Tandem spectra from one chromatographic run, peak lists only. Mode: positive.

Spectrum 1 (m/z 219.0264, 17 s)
Peak m/z  Relative (%)
177.0608  19
162.0500  4
159.0505  25
134.9962  3
116.9858  5
98.9752  7
90.9766  26
87.9769  2
85.0283  5
82.9450  100
80.9479  4
62.9820  4

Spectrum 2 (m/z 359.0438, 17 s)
Peak m/z  Relative (%)
359.0436  100
341.0316  1
315.0533  5
313.0371  2
301.0378  13
287.0584  18
283.0263  2
271.0635  2
270.0509  2
269.0480  56
257.0480  7
255.0325  8
243.0325  2
241.0170  1
226.0063  4
204.0242  13
199.9903  19
189.0604  2
178.0085  1
175.0446  2
160.0346  3
146.0187  4
138.0524  5
134.0186  5
132.0030  10
80.9480  1
62.9821  9

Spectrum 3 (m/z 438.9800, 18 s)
Peak m/z  Relative (%)
404.0098  5
403.0074  100
381.0232  17
323.0188  2
255.0328  2
199.9900  6
135.0027  2
96.9217  3
82.9450  3
80.9480  12
62.9820  5

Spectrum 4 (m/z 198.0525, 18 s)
Peak m/z  Relative (%)
198.0526  60
181.0583  5
179.0902  3
155.0790  3
153.0633  13
138.0523  10
137.0685  3
95.0603  4
82.9450  49
80.9479  100

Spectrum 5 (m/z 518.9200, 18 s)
Peak m/z  Relative (%)
460.9661  36
444.8063  2
404.0104  5
403.0073  100
245.2522  2
135.8627  2
112.8957  3
96.9215  4
80.9479  16

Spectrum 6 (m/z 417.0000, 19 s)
Peak m/z  Relative (%)
382.0273  7
381.0256  100
359.0427  8
337.0351  7
323.0189  6
269.0476  7
255.0320  13
199.9903  30
132.0026  2
80.9480  8
62.9822  5

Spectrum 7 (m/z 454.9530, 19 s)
Peak m/z  Relative (%)
454.9471  7
418.9820  18
408.9843  3
405.0104  3
397.9932  4
396.9906  100
164.9305  2
162.0494  3
112.8954  3
80.9479  43

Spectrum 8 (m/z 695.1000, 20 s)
Peak m/z  Relative (%)
403.0078  25
359.0441  100
337.0618  79
315.0796  9
287.0581  6
279.0567  9
269.0481  39
204.0242  19
199.9902  6
189.2241  4
151.8145  5
101.9221  4
80.9476  7
70.9650  4

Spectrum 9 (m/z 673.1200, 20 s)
Peak m/z  Relative (%)
381.0250  33
337.0614  100
316.0833  3
315.0793  54
279.0555  6
204.0239  10
203.0759  5
199.9911  5
132.0031  2

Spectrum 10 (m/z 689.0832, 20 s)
Peak m/z  Relative (%)
396.9915  11
353.0337  14
316.0833  3
315.0793  100
257.0739  5
182.0422  5

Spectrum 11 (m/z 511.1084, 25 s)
Peak m/z  Relative (%)
472.1275  4
370.1621  3
349.0566  4
331.0836  5
331.0443  100
305.0651  14
287.0536  40
269.0446  6
243.0649  19
225.0552  13
116.1133  4
88.0954  3
56.9652  2
56.0406  2
54.0609  3

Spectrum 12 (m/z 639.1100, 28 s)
Peak m/z  Relative (%)
615.8196  8
546.3878  8
413.1032  8
387.2466  7
347.0163  51
303.0256  10
293.0965  60
265.8733  8
210.9720  8
160.0608  100
132.0654  43

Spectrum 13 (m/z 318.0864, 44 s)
Peak m/z  Relative (%)
318.0887  100
289.0615  17
231.0553  14
184.0469  18
128.9895  11

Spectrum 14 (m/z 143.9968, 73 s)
Peak m/z  Relative (%)
122.0191  51
120.9808  12
120.0235  48
102.9702  21
102.0128  3
97.0076  17
84.9597  100
56.9652  4

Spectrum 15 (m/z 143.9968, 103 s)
Peak m/z  Relative (%)
122.0191  46
120.9807  11
120.0235  50
102.9701  22
102.0130  3
97.0075  18
84.9597  100
78.9973  3

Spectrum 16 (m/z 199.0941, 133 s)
Peak m/z  Relative (%)
199.0936  44
105.1137  6
100.0756  28
74.0966  100
72.0448  7

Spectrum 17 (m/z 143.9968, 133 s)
Peak m/z  Relative (%)
122.0191  78
120.9807  11
120.0235  73
102.9702  25
102.0131  3
97.0076  29
84.9597  100
78.9972  5

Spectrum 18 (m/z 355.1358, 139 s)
Peak m/z  Relative (%)
355.1361  100
295.1175  8
190.1222  28

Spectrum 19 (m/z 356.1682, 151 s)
Peak m/z  Relative (%)
356.1698  100
305.8354  3
252.1929  3
118.8642  3

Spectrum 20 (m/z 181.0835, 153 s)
Peak m/z  Relative (%)
181.0840  11
169.9908  6
148.9611  6
140.9509  14
140.0682  30
135.0074  8
134.0123  26
116.9972  7
116.9721  81
116.0018  48
97.9914  46
82.0133  7
57.9426  5
56.9652  100
51.8969  5

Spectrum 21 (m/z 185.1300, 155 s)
Peak m/z  Relative (%)
185.1286  39
162.0072  7
143.9966  15
142.1223  8
125.9861  4
120.9803  14
102.9701  21
84.9597  100
82.0648  4

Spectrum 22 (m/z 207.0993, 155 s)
Peak m/z  Relative (%)
207.0990  49
161.8552  3
143.9967  23
125.9862  13
120.9806  10
102.9701  17
101.0728  2
84.9597  100

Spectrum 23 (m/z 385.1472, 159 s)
Peak m/z  Relative (%)
385.1471  100
221.1350  6
220.1327  39
102.0905  5
84.0784  5
80.0962  4

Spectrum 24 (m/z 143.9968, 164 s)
Peak m/z  Relative (%)
122.0191  100
121.0268  3
120.9805  10
120.0235  92
102.9702  27
102.0128  6
97.0075  33
84.9597  99
79.0179  5
78.9972  5
60.9580  2
56.9651  2

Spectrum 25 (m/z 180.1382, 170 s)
Peak m/z  Relative (%)
180.1378  50
166.0776  6
139.9874  5
134.0123  26
123.0678  2
116.9718  17
116.0018  34
97.9912  37
74.9755  2
56.9652  100

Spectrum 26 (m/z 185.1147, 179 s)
Peak m/z  Relative (%)
185.1146  100
162.0071  11
143.9969  9
134.0137  2
120.9802  3
102.9699  12
84.9597  57
58.0765  2

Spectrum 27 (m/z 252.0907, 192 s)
Peak m/z  Relative (%)
247.0845  15
229.0748  100
124.0386  5

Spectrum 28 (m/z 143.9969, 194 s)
Peak m/z  Relative (%)
122.0192  100
121.9659  2
120.9807  11
120.0236  63
104.0077  2
102.9702  22
102.0129  5
97.0076  26
88.0232  5
84.9598  97
79.0180  10
78.9972  6
60.9581  10
56.9653  2

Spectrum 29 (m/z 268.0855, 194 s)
Peak m/z  Relative (%)
263.0805  51
245.0695  100
238.0671  6
227.0592  55
206.0434  5
203.7684  7
193.0308  6
176.8531  5
171.0320  6
105.9228  5
65.0461  5

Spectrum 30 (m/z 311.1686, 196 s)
Peak m/z  Relative (%)
311.1717  85
251.1366  100
249.2465  7
208.1310  14
70.0909  6
68.0968  6

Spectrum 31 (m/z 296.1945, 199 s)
Peak m/z  Relative (%)
250.9391  39
237.1678  4
236.1621  100
232.9275  50
222.9434  6
214.9178  15
204.9332  16
176.9389  7
84.9597  4

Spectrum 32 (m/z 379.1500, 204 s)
Peak m/z  Relative (%)
379.1479  100
232.1689  8
67.0848  4

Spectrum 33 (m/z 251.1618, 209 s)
Peak m/z  Relative (%)
251.1607  100
229.0751  6
178.7912  3
154.9494  4
154.0605  3
146.8271  4
108.0668  4
59.0496  3

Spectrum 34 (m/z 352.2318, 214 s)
Peak m/z  Relative (%)
352.2312  87
292.1995  100
249.1937  38
175.1534  4
83.0982  3

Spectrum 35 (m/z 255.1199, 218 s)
Peak m/z  Relative (%)
255.1201  100
232.9281  16
204.9324  13
176.9382  9
159.0617  7
87.8871  6
84.9596  16

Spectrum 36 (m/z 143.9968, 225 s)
Peak m/z  Relative (%)
122.0191  100
121.9658  5
120.9806  10
120.0235  51
102.9702  18
97.0075  25
88.0231  5
84.9597  75
79.0180  9
78.9971  3
60.9581  6
56.9653  2

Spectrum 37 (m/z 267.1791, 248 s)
Peak m/z  Relative (%)
267.1789  100
208.1505  1
207.1470  28
155.0146  1
107.1474  1
83.0217  19
82.0075  1

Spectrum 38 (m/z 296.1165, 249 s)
Peak m/z  Relative (%)
291.1121  37
273.1013  41
255.0909  12
250.9387  49
232.9283  100
214.9171  11
204.9331  23
185.0135  7
176.9380  14
158.9283  7
84.9597  14

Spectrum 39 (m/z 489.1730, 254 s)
Peak m/z  Relative (%)
444.1447  8
443.1407  100
425.1291  32
421.4927  7
407.1203  8
350.8052  7
345.1744  12
195.9588  8
190.9526  9
175.0413  6
172.9431  13
154.9330  6
118.0384  6
112.9491  7
110.9544  6
75.9279  6
56.9233  6

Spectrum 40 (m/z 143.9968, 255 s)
Peak m/z  Relative (%)
122.0191  100
121.9663  10
120.9808  8
120.0234  39
102.9702  16
97.0075  20
88.0231  19
84.9597  70
79.0180  34
78.9971  5
60.9580  9
56.9652  5

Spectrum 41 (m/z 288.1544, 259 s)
Peak m/z  Relative (%)
288.1543  100
242.9053  10
220.9357  8
113.9502  5
90.9765  51

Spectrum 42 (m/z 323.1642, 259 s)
Peak m/z  Relative (%)
318.1584  33
300.1470  100
282.1367  33
262.0649  7
251.8461  7
201.1389  7
111.0574  6
74.9690  7

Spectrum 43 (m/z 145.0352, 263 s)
Peak m/z  Relative (%)
122.0191  100
121.9660  14
97.0075  11
84.9598  6
78.9971  3
62.9294  3

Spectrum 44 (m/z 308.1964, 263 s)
Peak m/z  Relative (%)
301.2835  12
290.2113  97
262.2144  36
262.1907  100
248.9016  13
245.8633  11
244.8359  11
220.9057  14
80.9487  12
51.0472  10

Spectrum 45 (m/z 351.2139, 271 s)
Peak m/z  Relative (%)
351.2146  85
305.1260  100
287.1152  89
274.7304  8
269.1052  25
254.2825  7
152.0733  7

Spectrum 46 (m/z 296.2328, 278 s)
Peak m/z  Relative (%)
296.2321  43
268.8369  3
250.9378  22
232.9281  43
219.8732  3
214.9169  4
204.9331  14
176.9382  6
161.1696  3
115.0041  3
114.0661  100
93.0699  2
85.0266  2
84.9597  6
67.0547  2
55.9970  2

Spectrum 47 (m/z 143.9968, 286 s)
Peak m/z  Relative (%)
122.0191  100
121.9660  83
120.9805  10
120.9647  6
120.0235  39
103.9552  9
102.9701  17
98.0964  2
97.0076  17
88.0231  25
84.9597  72
79.0179  29
78.9970  3
70.0128  4
62.9294  15
60.9580  12
56.9652  3

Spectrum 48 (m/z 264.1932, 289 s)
Peak m/z  Relative (%)
264.1935  100
232.1329  34
125.0597  9
69.0449  42
67.0543  6

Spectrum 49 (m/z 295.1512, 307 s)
Peak m/z  Relative (%)
295.1509  100
277.2152  3
211.9716  3
135.0272  3
125.0963  3
81.0701  4
71.0858  3

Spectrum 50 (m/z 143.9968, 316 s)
Peak m/z  Relative (%)
122.0191  83
121.9660  100
120.9806  4
120.9645  9
120.0235  26
116.0019  2
103.9556  9
102.9703  16
97.0074  13
88.0231  52
84.9597  68
79.0180  82
70.0128  10
62.9294  12
60.9581  10
56.9652  11

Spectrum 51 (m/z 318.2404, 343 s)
Peak m/z  Relative (%)
318.2404  100
290.2700  3
270.2787  15
185.8864  2
177.8847  3
98.1269  2
88.0757  3
84.8679  2
77.9543  2

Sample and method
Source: Homo sapiens
Mass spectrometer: Q Exactive
Preparation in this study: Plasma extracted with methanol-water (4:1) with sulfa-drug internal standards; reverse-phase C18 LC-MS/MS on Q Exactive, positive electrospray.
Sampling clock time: 11:15
Material: blood plasma
Method: C18 positive mode Q Exactive
Extract: methanol-water (4:1)
Clinical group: sleep deprivation
Time: Visit1
Project: ONR Primary - Human-Plasma
